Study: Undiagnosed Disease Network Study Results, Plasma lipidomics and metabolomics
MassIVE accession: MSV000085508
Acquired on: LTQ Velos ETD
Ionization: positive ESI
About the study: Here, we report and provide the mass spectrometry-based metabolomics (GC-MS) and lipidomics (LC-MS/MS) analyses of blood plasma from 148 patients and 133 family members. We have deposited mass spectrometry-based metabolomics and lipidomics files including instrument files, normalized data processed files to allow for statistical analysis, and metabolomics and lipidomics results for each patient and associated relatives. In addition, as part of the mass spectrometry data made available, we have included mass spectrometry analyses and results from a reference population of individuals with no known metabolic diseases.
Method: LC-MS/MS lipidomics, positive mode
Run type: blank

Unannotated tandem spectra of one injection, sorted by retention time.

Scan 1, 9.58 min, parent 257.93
strong (>30%): 215.2391 240.2138 241.1771
medium (5-30%): 86.0700 111.0628 152.0765 199.2209 216.7785 223.2413 230.2584

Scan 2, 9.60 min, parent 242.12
strong (>30%): 182.0966 224.1539 225.0847
medium (5-30%): 159.0018 183.0930 197.0330 200.0831 201.0450 214.2717 225.8545

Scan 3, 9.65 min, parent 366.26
strong (>30%): 164.9200 204.9405 254.9464 320.2957 321.2962 324.8503 331.3388 349.3491
medium (5-30%): 219.9928 293.1529

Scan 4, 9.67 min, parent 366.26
strong (>30%): 320.2954 331.2580 348.2092 349.2916
medium (5-30%): 186.0779 281.1919 306.1193 307.1877 330.1458 338.2088

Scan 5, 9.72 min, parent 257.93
strong (>30%): 240.1737 241.1495
medium (5-30%): 117.1077 186.0684 198.2533 199.0401 199.9596 212.1326 230.2238 239.2512

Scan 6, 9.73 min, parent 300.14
strong (>30%): 168.0910 180.0136 240.2028 258.9995 272.3156 282.2197 283.1547
medium (5-30%): 171.0576 215.8985 237.1346

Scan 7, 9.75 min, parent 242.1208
strong (>30%): 154.1035 182.0615 196.1504 200.0227 224.1760 225.1055
medium (5-30%): 79.9855 142.0400 184.1453 198.0876

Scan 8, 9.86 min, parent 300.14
strong (>30%): 282.1683 283.0818
medium (5-30%): 168.0925 215.1840 239.9690 242.9780 247.0874 253.9422 257.2236 267.8759

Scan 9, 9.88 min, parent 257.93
strong (>30%): 117.1516 137.1230 198.0482 230.2323 241.2299
medium (5-30%): 111.0549 123.1465 141.1267 148.1694 214.9434

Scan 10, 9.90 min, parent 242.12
strong (>30%): 182.0071 199.9404 210.1667 224.1069 225.0517
medium (5-30%): 81.0424 109.0487 137.1028 182.9934 207.0957

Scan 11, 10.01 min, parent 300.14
strong (>30%): 282.2113 283.1637
medium (5-30%): 152.1150 168.0627 200.0759 203.0952 241.0906 255.0860 265.2010 285.8607

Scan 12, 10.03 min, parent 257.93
strong (>30%): 240.2647 241.2740
medium (5-30%): 99.0963 121.1043 149.9722 175.2180 211.1443 215.2060 223.1998 239.1093

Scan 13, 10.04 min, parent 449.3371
strong (>30%): 328.8348
medium (5-30%): 109.1015 128.9538 181.7809 251.0103 270.9197 300.8404 357.1483 368.8313 422.4037

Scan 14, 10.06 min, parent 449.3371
strong (>30%): 431.2422
medium (5-30%): 239.2521 369.2684 387.0398 389.1533 391.2635 403.3277 413.3181 432.1581 432.7776

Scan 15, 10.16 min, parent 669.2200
strong (>30%): 357.2795 583.8459 593.1603 609.0614 611.1090 650.9389 651.6784 652.3532
medium (5-30%): 342.7894 569.2369

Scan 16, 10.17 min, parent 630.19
strong (>30%): 223.1056 225.0439 357.1248 371.1856 372.0988 373.0889 447.1591 595.2089
medium (5-30%): 355.0941 612.9174

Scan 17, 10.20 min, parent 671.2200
strong (>30%): 307.1716 379.1802 463.4913 583.5233 585.8042 597.2253 613.2974 636.2030 653.9007 662.5039

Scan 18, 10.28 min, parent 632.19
strong (>30%): 225.1054 357.2311 372.2827 373.1003 374.0654 375.0841 447.0492 449.1631 597.1251 614.6485

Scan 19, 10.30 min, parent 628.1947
strong (>30%): 222.9995 354.9797 371.0130 445.0579
medium (5-30%): 206.9565 593.1738 611.2899
weak (<5%): 225.0702 389.0444 592.5615

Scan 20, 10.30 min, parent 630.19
strong (>30%): 223.0493 224.9308 357.1350 370.9867 372.0404 373.0215 447.1400 595.1111
medium (5-30%): 445.0541 594.1175

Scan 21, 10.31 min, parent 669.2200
strong (>30%): 570.6277 583.9582 585.1575 608.8606 610.4153 613.5499 623.6334 642.2827 651.7476 661.1306

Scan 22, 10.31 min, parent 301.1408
strong (>30%): 301.1424
medium (5-30%): 240.2326
weak (<5%): 106.0643 245.0789 282.1333

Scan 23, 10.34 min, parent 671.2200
strong (>30%): 277.2127 309.3094 385.2332 455.2600 556.4001 587.1995 588.9638 610.8797 652.7366 653.7747

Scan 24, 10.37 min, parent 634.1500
strong (>30%): 617.3630
medium (5-30%): 549.1898 615.7459
weak (<5%): 306.9433 425.3036 491.1626 528.3835 529.3787 571.3655 574.4505

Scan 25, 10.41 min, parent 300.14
strong (>30%): 282.1978 283.1861
medium (5-30%): 85.0932 102.1383 223.1652 226.1037 241.2089 245.0933 254.2634 264.2877

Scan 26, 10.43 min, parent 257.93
strong (>30%): 198.1559 241.2939
medium (5-30%): 170.1537 171.9971 186.1063 197.1573 213.2075 216.9566 230.2697 239.2621

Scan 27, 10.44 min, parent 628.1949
strong (>30%): 102.0914 133.0865 244.1546 300.8356 318.8465 328.8353 385.2703 507.0817 526.7321
medium (5-30%): 104.9757

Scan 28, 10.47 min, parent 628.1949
strong (>30%): 223.0601 355.1257 371.0827 415.2845 445.1472 543.0361 610.3793 611.4118
medium (5-30%): 544.0121 593.1921

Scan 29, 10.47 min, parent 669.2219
strong (>30%): 328.8343 566.7101
medium (5-30%): 166.8347 200.2320 336.9189 352.1282 446.4241 499.0829 607.4481 633.4701

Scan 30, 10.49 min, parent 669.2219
strong (>30%): 329.0396 584.1042 584.9724 609.3000 650.3786 651.2789 652.2394
medium (5-30%): 575.1769 606.1644 607.3531

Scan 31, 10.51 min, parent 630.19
strong (>30%): 373.2424 415.4381 545.1539 611.6021 612.4480 613.4302
medium (5-30%): 225.0722 371.2026 546.0995 570.0291

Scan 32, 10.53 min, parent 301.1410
strong (>30%): 240.2557 241.2238
medium (5-30%): 142.9490 242.1274 244.0667 267.1795 284.1719 285.0486 301.1448
weak (<5%): 266.1406

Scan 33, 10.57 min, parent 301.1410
strong (>30%): 240.2587
medium (5-30%): 283.0985
weak (<5%): 199.1572 240.9681 245.0509 282.2997

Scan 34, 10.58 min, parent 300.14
strong (>30%): 282.0754 283.1990
medium (5-30%): 97.0428 178.8176 203.1040 239.9836 241.1862 243.1118 272.1114 277.8630

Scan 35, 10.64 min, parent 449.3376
strong (>30%): 389.0239 431.4464
medium (5-30%): 365.0227 369.1202 391.3499 413.4066 421.2907 430.5179 432.3791 440.5168

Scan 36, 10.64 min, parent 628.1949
strong (>30%): 102.0913 133.0862 184.1693 244.1549 300.8343 318.8469 328.8363 507.0811 526.7222 610.4026

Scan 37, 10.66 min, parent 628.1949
strong (>30%): 371.0935 415.2547 543.1005 610.4110 611.4542
medium (5-30%): 355.2960 445.2002 567.6188 592.3647 609.5637

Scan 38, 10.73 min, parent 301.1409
strong (>30%): 240.1722
medium (5-30%): 241.1064 283.0511
weak (<5%): 173.1223 183.0413 207.0580 241.8688 245.0449 257.1970 259.1167

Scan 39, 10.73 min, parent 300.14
strong (>30%): 282.1911 283.2371
medium (5-30%): 164.8525 240.2648 245.1742 247.2428 258.2191 259.0310 272.1989 280.9784

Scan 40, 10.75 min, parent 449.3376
strong (>30%): 328.8346
medium (5-30%): 111.1161 128.9542 140.1268 154.0435 157.8139 165.8186 189.8947 283.0647 285.3241

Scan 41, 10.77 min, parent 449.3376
strong (>30%): 389.2245 431.3842 440.4380
medium (5-30%): 363.9015 364.9953 369.2526 391.2023 413.3032 432.2668 433.2300

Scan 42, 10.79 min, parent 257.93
strong (>30%): 240.1385 241.2010
medium (5-30%): 111.1112 184.0922 200.1707 201.2297 213.2102 215.0364 223.2185 239.2632

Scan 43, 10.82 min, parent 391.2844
strong (>30%): 148.9631 149.9028 279.0785 280.1552
medium (5-30%): 113.1198 114.0520 166.9180 328.8153 351.0971 374.1626

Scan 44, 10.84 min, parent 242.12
strong (>30%): 200.0740 224.1112 225.1968
medium (5-30%): 136.1357 154.2024 180.1905 182.1465 182.9847 184.8868 195.9151

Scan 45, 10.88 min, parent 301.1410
strong (>30%): 240.1664
weak (<5%): 188.9704 227.0131 241.1376 245.1202 255.1989 258.8510 283.2171 284.1286

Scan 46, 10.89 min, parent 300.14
strong (>30%): 282.2110 283.2188
medium (5-30%): 241.0813 242.1836 267.9790
weak (<5%): 111.0861 130.1637 146.0949 211.2242 265.2122

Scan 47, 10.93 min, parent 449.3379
strong (>30%): 431.2687 440.4619
medium (5-30%): 169.1805 193.0090 365.1084 389.2655 390.1363 413.3783 432.2177 433.1209

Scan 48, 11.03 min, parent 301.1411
strong (>30%): 240.1730
weak (<5%): 175.1482 231.2437 241.0167 245.1228 265.3274 269.0971 283.1247 284.0913 285.1274

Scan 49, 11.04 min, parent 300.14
strong (>30%): 240.7348 254.2594 282.2644 283.2329
medium (5-30%): 114.0694 170.0887 214.8058 245.1611 257.1328 258.2112

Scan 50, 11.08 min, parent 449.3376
strong (>30%): 431.2859
medium (5-30%): 363.9057 365.1539 387.1478 389.0845 390.0400 391.4758 413.2654 432.3399 440.3837

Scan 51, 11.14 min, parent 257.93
strong (>30%): 222.2119 241.2693
medium (5-30%): 141.1522 196.1194 198.1167 198.8644 214.9818 217.2575 224.2633 230.2652

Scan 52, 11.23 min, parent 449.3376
strong (>30%): 431.2513
medium (5-30%): 364.0687 365.0408 369.0874 389.2601 391.4591 432.2195 433.1898 440.0570 440.8998

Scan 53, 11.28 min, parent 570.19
strong (>30%): 371.1936 521.0637 552.4567 553.3545
medium (5-30%): 373.0595 484.9856 507.0818 510.1351 512.3774 520.2112

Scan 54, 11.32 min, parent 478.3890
strong (>30%): 391.2740 392.9923 460.2363 461.1620
medium (5-30%): 393.9099 418.1527 419.0258 420.0596 420.8361 442.2799

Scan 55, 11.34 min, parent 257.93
strong (>30%): 197.8654 215.9919 230.2305 240.1724 241.2415
medium (5-30%): 163.1964 171.1956 187.1800 219.2540 239.2635

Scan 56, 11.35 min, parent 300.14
strong (>30%): 265.0993 282.1700 283.0569
medium (5-30%): 99.9938 136.8184 199.0111 240.8306 252.9974 256.0380 258.1835

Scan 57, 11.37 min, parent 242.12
strong (>30%): 182.1355 200.0804 224.2589 225.2059
medium (5-30%): 80.9921 169.1117 196.1389 199.2421 206.1211 213.1184

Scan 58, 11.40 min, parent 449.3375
strong (>30%): 431.2739
medium (5-30%): 255.2255 323.0684 361.4477 389.0656 408.2723 409.2080 413.2169 421.4379 433.1945

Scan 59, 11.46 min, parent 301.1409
strong (>30%): 240.1887 241.1030
medium (5-30%): 133.0041 222.1722 284.1125 285.0868
weak (<5%): 128.9719 167.0685 225.1378 226.2139

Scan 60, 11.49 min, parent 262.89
strong (>30%): 132.0444 245.1296
medium (5-30%): 105.0157 146.0596 165.0348 188.9204 203.1042 205.1145 217.0127 235.1518

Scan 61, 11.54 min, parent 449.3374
strong (>30%): 431.2094
medium (5-30%): 291.2568 391.3244 408.1179 412.8540 413.4744 414.1345 431.9912 438.0402 440.4235

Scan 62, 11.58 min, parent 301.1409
strong (>30%): 240.2502
medium (5-30%): 283.2208
weak (<5%): 171.0106 188.8383 227.0880 241.0150 284.2902

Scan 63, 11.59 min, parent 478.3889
strong (>30%): 391.2636 418.1568 419.1545 460.2185 461.2885
medium (5-30%): 393.0148 404.0837 420.0909 452.1962 469.8800

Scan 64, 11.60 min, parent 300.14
strong (>30%): 283.2511
medium (5-30%): 129.0069 201.1608 240.0789 264.0933 265.2585 272.3371 282.3480
weak (<5%): 123.1046 257.2169

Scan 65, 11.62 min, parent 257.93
strong (>30%): 240.2349 241.1371
medium (5-30%): 165.0473 196.2499 197.1265 198.2542 214.8750 215.8779 230.2548 239.2108

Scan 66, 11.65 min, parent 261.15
strong (>30%): 127.8280 159.0501 178.9606 243.2094 257.0752

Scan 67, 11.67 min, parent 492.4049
strong (>30%): 164.9212 322.8171 372.1668 407.7952
medium (5-30%): 204.9805 317.1075 340.8275 357.1488 425.8066 474.4744

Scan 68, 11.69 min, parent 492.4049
strong (>30%): 474.3399 475.2918 483.6780
medium (5-30%): 379.2686 380.1801 392.8595 407.9375 432.1714 433.1698 484.3606

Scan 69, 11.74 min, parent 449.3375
strong (>30%): 386.6940 413.3758 431.3474
medium (5-30%): 258.1495 389.3787 406.2856 430.3670 432.1448 439.8040 440.8381

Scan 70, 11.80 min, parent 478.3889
strong (>30%): 391.2436 405.3755 460.2351 461.3211
medium (5-30%): 167.9764 212.8434 393.1202 418.0305 419.0728 420.2042

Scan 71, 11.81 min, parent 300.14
strong (>30%): 282.2363 283.1637
medium (5-30%): 188.9864 240.1702 241.2660 242.0812 254.2723 257.7837 258.8052 264.0561

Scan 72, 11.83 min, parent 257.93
strong (>30%): 136.9909 213.0547 215.0310 240.1651 241.1015
medium (5-30%): 81.0733 197.1655 198.0652 214.1732 229.9321

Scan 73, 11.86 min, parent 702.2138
strong (>30%): 355.0703
medium (5-30%): 133.0861 223.0643 227.1995 266.9987 281.0521 285.0103 299.0613 341.0174 359.0293

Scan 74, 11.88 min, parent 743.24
strong (>30%): 311.2789 657.9651 683.0540 685.1307 725.2167
medium (5-30%): 431.3578 645.1468 699.0055 707.3721 720.5301

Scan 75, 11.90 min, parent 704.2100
strong (>30%): 373.0850 431.0678 445.0857 446.1424 447.0916 668.9526
medium (5-30%): 357.0585 371.0704 429.0250 430.0963

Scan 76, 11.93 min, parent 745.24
strong (>30%): 685.3328 709.1491 727.5561 728.6069
medium (5-30%): 184.0083 346.2949 609.0180 630.1706 663.2773 686.5403

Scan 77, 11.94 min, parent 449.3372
strong (>30%): 431.3876 433.0675
medium (5-30%): 365.0854 389.1920 391.1874 403.4132 413.3438 432.2632 438.3332 440.6890

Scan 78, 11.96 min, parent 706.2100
strong (>30%): 431.0660 447.1014 448.0803 449.1526 670.9685
medium (5-30%): 357.1046 372.0321 373.1620 432.0461 433.1032

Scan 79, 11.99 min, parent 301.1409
strong (>30%): 240.2231
medium (5-30%): 245.0894 283.0946
weak (<5%): 107.9433 112.9653 171.0984 191.0663 211.1329 255.1936 284.1974

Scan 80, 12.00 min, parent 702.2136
strong (>30%): 223.0641 341.0172 355.0706
medium (5-30%): 225.0423 267.0003 281.0519 285.0121 299.0625 359.0291 429.0854

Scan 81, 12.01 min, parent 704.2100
strong (>30%): 373.0927 431.0321 445.1201 447.0628 669.0074
medium (5-30%): 223.0889 371.1360 428.9611 430.0670 446.1283

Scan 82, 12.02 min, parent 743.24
strong (>30%): 658.1564 709.0074 711.3978 724.7880 725.5963
medium (5-30%): 256.2120 623.0629 630.4496 654.2531 683.2436

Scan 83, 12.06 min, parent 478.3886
strong (>30%): 391.2133 419.1976 460.2151 461.2942
medium (5-30%): 357.1055 371.1831 393.0253 417.9772 421.2283 469.9138

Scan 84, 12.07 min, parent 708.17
strong (>30%): 376.2045 449.1563 622.9984 647.9099 672.4662 673.1326 687.7864 689.5901 690.5670 691.5607

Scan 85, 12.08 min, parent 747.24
strong (>30%): 357.0445 662.0965 729.5117 730.6678
medium (5-30%): 547.3842 648.9813 663.0379 687.0828 689.3232 728.5842

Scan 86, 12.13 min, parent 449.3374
strong (>30%): 431.3525
medium (5-30%): 344.7390 365.0831 389.2332 390.1282 391.3204 392.4543 432.3365 433.1308 440.2842

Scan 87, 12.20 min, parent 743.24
strong (>30%): 658.0529 682.7927 724.5333 725.6335
medium (5-30%): 608.0051 658.7857 680.0623 683.4341 684.8110 685.5485

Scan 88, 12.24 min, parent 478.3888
strong (>30%): 343.0722 391.3627 418.0696 419.0102 420.4318 460.2728 461.2693
medium (5-30%): 357.1986 390.0135 393.9544

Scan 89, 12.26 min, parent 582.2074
strong (>30%): 519.0814
medium (5-30%): 371.1368 479.7826 497.1115 503.1170 523.0657 563.6505 564.4177 565.5630 573.3204

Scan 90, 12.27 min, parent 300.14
strong (>30%): 241.0508 282.1658 283.2358
medium (5-30%): 127.0845 153.0085 206.0895 206.9499 208.0924 225.1702 255.2299

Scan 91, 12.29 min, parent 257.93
strong (>30%): 198.0786 240.1279 241.1301
medium (5-30%): 129.1024 196.9398 212.1527 215.1241 215.8150 225.8744 239.0471

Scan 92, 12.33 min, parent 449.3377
strong (>30%): 431.2724 433.0966
medium (5-30%): 312.9483 363.9382 364.9083 388.7607 389.4736 391.2783 432.3355 440.9259

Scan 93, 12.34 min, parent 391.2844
strong (>30%): 113.0075 148.9133 149.9467 279.0769 280.0871
medium (5-30%): 71.0786 114.0233 166.9673 167.9967 262.1026

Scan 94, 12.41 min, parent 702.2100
strong (>30%): 429.0355 445.1441 684.5322 685.5132
medium (5-30%): 355.1346 371.1916 503.3232 617.0961 667.0250 683.6483

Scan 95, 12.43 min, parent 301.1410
strong (>30%): 240.1715
medium (5-30%): 97.0955 123.1215 244.0070 246.0322 267.0703 284.0471 285.2006
weak (<5%): 173.0310 242.1514

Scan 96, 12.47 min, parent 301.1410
strong (>30%): 240.1839
medium (5-30%): 283.1870
weak (<5%): 158.9782 171.0362 189.0645 241.1643 256.3005 259.1227 273.2689 284.2138

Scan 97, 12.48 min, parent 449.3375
strong (>30%): 389.3838 431.3035
medium (5-30%): 282.3328 369.2070 391.0715 407.0940 432.3019 433.1570 440.2578 440.9930

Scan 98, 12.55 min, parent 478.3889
strong (>30%): 460.3368 461.3185
medium (5-30%): 391.3575 393.0817 417.7962 418.4922 419.2016 420.0825 437.1046 443.1100

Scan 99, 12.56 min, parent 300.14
strong (>30%): 282.1852 283.1595
medium (5-30%): 168.0034 239.1278 241.1003 254.3194 255.1371 258.0919 265.1851 276.0620

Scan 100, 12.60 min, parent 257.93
strong (>30%): 111.1119 156.0777 215.0580 217.0312 240.2326 241.1093
medium (5-30%): 181.1552 187.0819 196.8660 201.0912

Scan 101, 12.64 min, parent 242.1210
strong (>30%): 182.0733 199.9732 224.1353 225.2495
medium (5-30%): 80.9513 103.0869 156.1537 197.2450 206.2498 212.1699

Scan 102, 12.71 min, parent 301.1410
strong (>30%): 240.2138
medium (5-30%): 241.0905
weak (<5%): 170.9826 205.1376 242.1659 245.0722 255.0451 260.1889 283.1747 284.2212

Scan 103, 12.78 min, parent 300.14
strong (>30%): 239.9377 258.1798 268.2962 282.2410 283.1347
medium (5-30%): 196.0268 205.1064 209.1757 212.1754 241.1063

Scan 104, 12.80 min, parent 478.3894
strong (>30%): 460.2167 461.2645
medium (5-30%): 358.2208 391.2962 394.0696 418.3084 419.2384 420.0090 421.1755 442.3379

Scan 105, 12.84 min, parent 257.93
strong (>30%): 198.2026 215.0759 239.2358 240.2310 241.2221
medium (5-30%): 121.9624 137.0487 151.1764 171.0042 173.1298

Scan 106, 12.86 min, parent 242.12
strong (>30%): 182.0610 224.1566
medium (5-30%): 123.1322 155.0018 156.1845 164.1477 183.0970 196.1291 207.1789 225.1982

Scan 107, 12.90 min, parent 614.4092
strong (>30%): 415.2080 597.5281
medium (5-30%): 529.1507 530.1255 551.1421 554.2266 579.2415 584.3537 596.6160
weak (<5%): 556.5167

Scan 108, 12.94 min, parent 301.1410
strong (>30%): 240.2495
medium (5-30%): 283.0286
weak (<5%): 164.8974 171.1211 197.1653 213.2340 245.0744 255.3057 265.0174 273.0067

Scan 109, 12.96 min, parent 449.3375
strong (>30%): 431.2030 440.4247
medium (5-30%): 365.0151 374.9960 386.0178 389.1504 389.8948 391.1801 413.1929 432.1659

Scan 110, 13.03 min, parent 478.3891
strong (>30%): 391.2938 418.0651 419.0426 460.3026 461.2615
medium (5-30%): 343.1785 349.1386 392.9514 393.9290 415.4699

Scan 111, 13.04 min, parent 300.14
strong (>30%): 239.2162 283.2870
medium (5-30%): 114.1097 123.0175 170.9375 214.2162 215.0089 243.1749 255.2502 290.7688

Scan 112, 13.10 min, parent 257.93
strong (>30%): 139.0412 143.1137 167.9419 214.9807 240.2046 241.1599
medium (5-30%): 122.0621 149.1161 198.0826 239.1416

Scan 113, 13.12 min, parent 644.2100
strong (>30%): 373.0276 595.0433
medium (5-30%): 354.9939 357.0003 371.0516 372.0973 447.0743 594.2336 609.1613 627.4628

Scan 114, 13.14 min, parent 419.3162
strong (>30%): 85.0836 127.0249 274.9595 293.0952
medium (5-30%): 71.0970 148.9847 167.0618 358.8963 401.2865
weak (<5%): 363.1779

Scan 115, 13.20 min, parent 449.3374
strong (>30%): 431.3327
medium (5-30%): 363.8466 389.2240 391.2551 392.0877 405.4374 413.2928 421.4877 432.1806 433.1894

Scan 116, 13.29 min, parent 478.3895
strong (>30%): 460.3605 461.3222
medium (5-30%): 297.2708 391.2738 392.8835 405.1713 414.9117 418.2026 419.2168 420.2423

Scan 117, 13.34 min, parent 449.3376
strong (>30%): 431.3675
medium (5-30%): 351.3331 361.2346 363.7954 389.2133 391.1600 407.2814 413.3419 432.3253 438.3515

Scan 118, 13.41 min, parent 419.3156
strong (>30%): 85.0739 127.0783 275.0673 293.1425
medium (5-30%): 149.0331 401.4396
weak (<5%): 126.0050 167.0891 272.9438 359.0727
